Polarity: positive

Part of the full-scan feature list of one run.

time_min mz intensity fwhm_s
3.37 241.908 6.1e0 5
3.39 114.087 8.4e0 5
3.39 159.976 7.5e0 4
3.41 102.014 6.1e0 4
3.41 102.131 2.0e0 4
3.42 115.968 1.0e1 6
3.43 116.986 3.0e0 4
3.43 126.962 5.1e0 5
3.43 193.089 4.1e0 4
3.44 114.971 1.2e1 6
3.45 186.961 3.4e1 3
3.45 100.511 1.1e1 8
3.45 112.963 9.1e0 5
3.46 787.226 1.8e1 4
3.47 158.005 2.0e1 8
3.48 169.967 5.1e0 3
3.48 467.126 3.0e0 5
3.48 141.962 3.8e1 10
3.50 279.134 7.1e0 5
3.50 202.948 6.1e0 3
3.51 374.235 8.1e0 5
3.51 100.508 7.1e0 3
3.51 149.953 4.1e0 5
3.51 143.044 3.2e0 4
3.53 102.092 9.1e0 3
3.53 100.013 3.0e0 3
3.54 186.962 2.9e1 6
3.55 100.513 7.1e0 12
3.58 141.963 3.1e1 6
3.58 117.937 8.1e0 7
3.58 403.241 5.1e0 4
3.58 406.168 5.1e0 3
3.58 137.961 3.0e0 5
3.59 598.147 4.1e0 4
3.59 153.954 3.0e0 2
3.59 693.089 2.3e1 4
3.59 112.961 1.1e1 2
3.59 102.096 8.1e0 7
3.60 579.133 2.4e1 3
3.60 130.012 1.0e1 4
3.60 567.184 2.0e0 4
3.61 605.132 5.1e0 4
3.61 143.043 4.2e0 4
3.61 630.960 2.0e0 5
3.62 163.949 2.0e0 3
3.64 102.089 9.1e0 7
3.64 501.111 5.1e0 3
3.64 102.096 8.1e0 7
3.65 117.963 5.1e0 5
3.67 139.991 4.1e0 5
3.68 112.020 1.3e1 3
3.68 156.970 7.9e0 5
3.68 159.966 7.1e0 7
3.71 113.016 4.1e0 4
3.72 137.983 5.1e0 4
3.73 114.976 1.5e1 3
3.74 186.962 2.6e1 4
3.74 110.022 1.0e1 6
3.74 177.069 4.3e0 4
3.75 111.524 2.0e0 4
3.75 115.965 1.2e1 13
3.76 452.167 1.5e1 3
3.77 141.962 3.6e1 15
3.78 607.603 3.4e1 4
3.78 102.018 9.1e0 9
3.78 102.096 8.1e0 4
3.78 585.779 7.1e0 3
3.78 161.050 2.0e0 4
3.80 1741.433 2.0e1 2
3.80 675.087 1.5e1 4
3.80 634.569 1.4e1 4
3.81 155.003 9.9e0 3
3.81 405.174 6.1e0 4
3.81 926.649 4.1e0 5
3.81 142.962 3.0e0 4
3.81 318.199 1.2e1 2
3.81 112.959 1.1e1 4
3.82 177.056 1.7e1 3
3.82 410.027 4.1e0 4
3.83 728.216 1.6e1 6
3.84 111.020 3.5e1 29
3.86 339.053 1.2e1 4
3.86 112.963 9.1e0 5
3.86 617.090 6.1e0 4
3.87 1198.257 1.8e1 2
3.88 618.067 3.1e1 3
3.88 341.147 2.4e1 4
3.88 158.003 1.9e1 4
3.88 100.507 9.1e0 3
3.88 171.988 6.1e0 3
3.88 117.944 4.1e0 4
3.88 137.964 4.1e0 3
3.91 385.132 2.6e1 3
3.91 666.095 1.2e1 4
3.92 128.954 3.1e1 8
3.92 111.523 3.0e0 6
3.92 1276.254 7.1e0 3
3.96 112.016 1.2e1 9
3.96 126.956 4.1e0 3
3.97 640.278 2.0e1 2
3.97 130.001 9.1e0 4
3.97 115.965 7.8e0 7
3.97 156.966 4.1e0 4
3.98 186.963 2.7e1 5
3.98 117.927 5.1e0 4
3.99 102.094 9.0e0 3
4.00 338.702 5.1e0 3
4.00 100.011 3.0e0 4
4.00 111.522 3.0e0 4
4.01 435.975 3.3e1 4
4.01 432.004 3.0e1 4
4.01 339.075 2.9e1 4
4.01 353.059 2.8e1 5
4.01 356.087 1.4e1 4
4.02 128.957 3.7e1 6
4.05 900.135 1.5e1 3
4.05 417.255 7.1e0 4
4.06 664.069 3.5e1 3
4.06 591.612 2.8e1 4
4.06 568.032 2.3e1 4
4.06 330.554 2.2e1 4
4.06 265.021 4.1e0 3
4.08 281.053 3.0e0 4
4.08 111.022 2.2e1 6
4.08 293.072 2.0e1 3
4.08 436.024 2.0e1 4
4.08 117.935 6.1e0 5
4.09 143.966 6.2e0 6
4.10 110.021 6.2e0 6
4.11 158.006 1.5e1 8
4.12 102.092 9.1e0 6
4.13 401.149 8.1e0 4
4.13 116.974 3.0e0 7
4.14 566.814 1.7e1 2
4.14 331.067 7.1e0 2
4.15 619.086 3.7e1 4
4.15 665.075 2.3e1 3
4.15 1184.232 1.9e1 3
4.15 567.548 1.5e1 6
4.15 102.017 6.5e0 7
4.16 112.964 7.1e0 6
4.17 566.928 2.2e1 5
4.19 112.018 1.1e1 5
4.19 115.965 9.7e0 4
4.19 116.974 3.0e0 7
4.22 655.191 1.2e1 4
4.22 100.508 1.0e1 3
4.24 476.306 1.3e1 3
4.24 610.278 1.3e1 5
4.25 145.932 1.0e1 5
4.25 143.046 3.0e0 3
4.26 237.193 2.8e1 4
4.27 341.144 1.2e1 3
4.27 126.954 4.1e0 4
4.28 594.309 1.1e1 4
4.29 634.149 7.4e0 2
4.29 337.061 6.9e0 2
4.29 690.087 6.1e0 4
4.29 111.517 5.1e0 5
4.29 450.105 4.1e0 3
4.30 100.510 8.1e0 2
4.31 102.096 5.1e0 4
4.31 131.967 4.1e0 3
4.32 115.967 1.1e1 9
4.34 110.019 1.7e1 3
4.34 279.172 7.6e0 2
4.34 612.161 5.6e0 7
4.37 147.048 1.2e1 4
4.38 202.098 1.6e1 5
4.38 365.196 3.0e0 5
4.38 613.184 3.0e0 4
4.39 158.005 1.8e1 4
4.39 799.168 1.2e1 3
4.39 143.959 5.1e0 4
4.40 577.146 1.5e1 4
4.41 542.192 1.0e1 4
4.41 139.994 4.5e0 6
4.41 840.117 3.2e1 3
4.41 680.093 1.6e1 4
4.41 177.057 1.6e1 3
4.41 637.111 6.1e0 4
4.41 624.658 4.7e0 6
4.43 219.113 2.0e1 4
4.44 102.094 8.1e0 3
4.46 145.937 1.6e1 5
4.46 115.964 9.1e0 5
4.46 127.049 4.1e0 4
4.47 282.238 3.0e0 5
4.48 130.007 1.0e1 4
4.49 110.018 1.4e1 6
4.49 100.508 8.0e0 5
4.49 156.972 7.1e0 5
4.50 802.223 1.6e1 4
4.50 725.407 2.0e0 3
4.51 143.038 3.0e0 4
4.52 169.979 1.3e1 6
4.52 111.527 3.0e0 2
4.52 682.153 2.8e1 3
4.53 596.182 2.3e1 6
4.53 577.155 1.9e1 4
4.53 654.125 1.4e1 4
4.54 492.155 2.0e0 5
4.55 130.015 9.1e0 4
4.55 178.987 4.1e0 5
4.56 115.967 1.3e1 8
4.56 549.219 3.0e0 5
4.58 100.512 1.0e1 7
4.58 102.011 6.1e0 6
4.58 235.179 6.1e0 4
4.58 451.176 3.0e0 3
4.58 131.979 3.0e0 4
4.58 112.021 1.4e1 6
4.58 756.319 4.1e0 5
4.59 158.005 1.6e1 6
4.59 129.948 2.0e0 5
4.60 112.959 1.4e1 6
4.60 517.158 2.0e0 5
4.61 154.971 8.1e0 5
4.61 102.093 7.1e0 7
4.62 483.238 3.0e0 5
4.63 143.039 5.1e0 9
4.63 760.198 3.0e0 5
4.64 669.167 3.6e1 4
4.64 171.993 1.0e1 6
4.64 647.068 4.1e0 4
4.65 137.063 1.7e1 4
4.66 521.207 2.4e1 6
4.66 759.211 2.1e1 3
4.67 111.985 1.5e1 7
4.68 112.017 2.0e1 13
4.68 110.020 1.2e1 7
4.68 335.001 7.1e0 4
4.69 165.992 3.0e0 4
4.70 263.097 1.4e1 2
4.71 102.027 6.1e0 4
4.72 159.967 8.1e0 7
4.72 156.968 7.1e0 6
4.74 158.004 1.4e1 6
4.74 907.241 3.0e0 5
4.74 451.167 5.2e0 3
4.74 139.023 5.1e0 4
4.76 145.933 1.2e1 11
4.76 139.960 5.1e0 6
4.77 111.516 4.1e0 4
4.80 112.020 1.5e1 12
4.80 114.971 1.4e1 9
4.80 112.961 1.1e1 4
4.80 185.982 3.0e0 5
4.80 474.169 2.0e0 4
4.81 184.989 1.1e1 4
4.81 102.016 7.5e0 5
4.81 102.091 4.1e0 3
4.82 158.008 1.7e1 5
4.82 154.997 1.3e1 4
4.83 165.056 3.0e1 3
4.83 187.954 3.0e0 5
4.85 495.139 2.0e1 4
4.85 1625.373 1.7e1 3
4.86 799.167 1.7e1 3
4.86 398.060 1.3e1 4
4.87 777.522 1.4e1 2
4.87 143.959 1.1e1 8
4.87 817.237 8.1e0 5
4.89 649.087 2.0e1 3
4.89 624.286 1.6e1 10
4.89 114.980 8.1e0 3
4.90 341.135 6.1e0 6
4.90 577.162 2.9e1 6
4.91 463.133 2.3e1 4
4.92 110.021 1.5e1 12
4.93 301.079 1.9e1 4
4.94 101.508 3.0e0 4
4.95 112.964 1.5e1 5
4.95 357.144 3.0e0 5
4.96 495.138 1.8e1 3
4.96 569.184 6.1e0 4
4.97 579.176 1.4e1 4
4.97 145.935 1.3e1 4
4.97 143.959 9.1e0 5
4.98 111.986 2.0e1 12
4.98 114.968 1.3e1 5
4.98 596.192 1.2e1 4
4.98 140.961 5.6e0 6
4.99 159.967 9.1e0 4
4.99 142.970 8.1e0 5
5.00 102.090 6.1e0 3
5.01 149.950 4.7e0 4
5.02 115.965 1.2e1 8
5.03 171.995 1.6e1 7
5.03 137.990 4.1e0 8
5.04 110.018 1.2e1 13
5.04 143.967 1.0e1 4
5.04 156.963 8.1e0 4
5.05 656.193 1.4e1 4
5.05 182.967 1.3e1 7
5.08 347.081 2.4e1 3
5.08 509.131 2.1e1 2
5.09 158.006 1.5e1 8
5.09 110.519 4.1e0 6
5.10 110.023 1.4e1 5
5.10 236.946 9.1e0 7
5.11 626.174 3.6e1 4
5.11 111.523 5.1e0 5
5.12 154.994 1.4e1 7
5.14 186.959 3.6e1 6
5.14 169.978 1.3e1 7
5.15 624.332 2.0e0 4
5.16 145.931 1.3e1 3
5.16 112.969 1.3e1 4
5.16 115.964 1.1e1 4
5.16 786.732 2.0e0 4
5.17 639.190 3.1e1 3
5.17 800.162 1.3e1 5
5.17 619.229 3.0e0 5
5.18 100.507 9.1e0 6
5.18 182.986 7.1e0 3
5.19 110.022 1.3e1 7
5.19 102.128 3.0e0 3
5.21 156.964 1.1e1 5
5.21 139.988 9.1e0 5
5.21 140.962 5.1e0 6
5.22 115.970 1.2e1 9
5.23 154.990 1.5e1 4
5.23 393.195 8.1e0 6
5.23 208.936 5.1e0 4
5.25 100.511 9.1e0 2
5.25 149.958 4.1e0 7
5.26 111.988 1.6e1 4
5.27 100.511 9.1e0 2
5.29 757.186 1.9e1 5
5.29 332.082 1.1e1 4
5.29 186.960 3.1e1 4
5.29 143.960 8.1e0 3
5.30 143.043 6.1e0 9
5.31 827.152 8.1e0 5
5.31 116.978 3.0e0 6
5.32 214.180 2.7e1 3
5.32 507.112 2.7e1 3
5.32 154.998 1.4e1 4
5.33 145.934 1.2e1 3
5.34 191.146 2.8e1 4
5.34 112.017 2.3e1 12
5.34 182.984 9.0e0 4
5.35 114.973 1.3e1 5
5.36 111.524 6.1e0 7
5.38 236.949 7.1e0 5
5.39 520.236 2.1e1 4
5.40 156.968 1.2e1 2
5.40 708.314 2.0e0 3
5.40 115.964 1.2e1 7
5.41 158.004 2.1e1 6
5.41 465.238 3.0e0 3
5.42 177.052 4.1e0 4
5.44 115.969 1.6e1 10
5.44 169.982 1.6e1 6
5.44 149.026 7.1e0 6
5.44 137.962 3.2e0 5
5.45 110.018 2.1e1 7
5.45 100.512 1.0e1 4
5.45 117.938 7.9e0 4
5.46 719.226 2.9e1 9
5.46 171.992 1.5e1 7
5.46 660.210 1.1e1 2
5.46 145.928 1.1e1 11
5.46 124.961 5.1e0 3
5.46 138.993 2.0e0 5
5.49 744.227 2.5e1 3
5.50 112.971 1.1e1 3
5.51 114.969 9.1e0 10
5.51 143.960 9.1e0 4
5.52 495.136 2.2e1 4
5.52 391.294 3.2e0 6
5.53 711.196 1.4e1 2
5.53 169.974 1.0e1 5
5.54 159.962 1.1e1 7
5.55 113.015 5.1e0 3
5.55 119.043 4.1e0 3
5.56 802.230 1.7e1 4
5.56 835.263 1.5e1 3
5.56 241.892 1.5e1 5
5.56 110.019 1.8e1 3
5.56 143.037 6.1e0 4
5.56 177.052 3.0e0 3
5.57 145.934 1.5e1 5
5.57 111.516 7.6e0 4
5.58 303.890 7.1e0 3
5.58 435.253 4.1e0 3
5.58 112.521 4.1e0 8
5.59 130.013 9.1e0 4
5.60 114.976 1.5e1 3
5.64 158.005 2.0e1 6
5.65 115.965 1.5e1 7
5.65 110.017 1.2e1 4
5.66 182.985 1.2e1 4
5.67 154.991 2.0e1 6
5.67 111.983 1.9e1 8
5.67 236.943 6.1e0 5
5.67 139.999 9.1e0 7
5.67 111.525 7.1e0 5
5.68 769.194 5.1e0 3
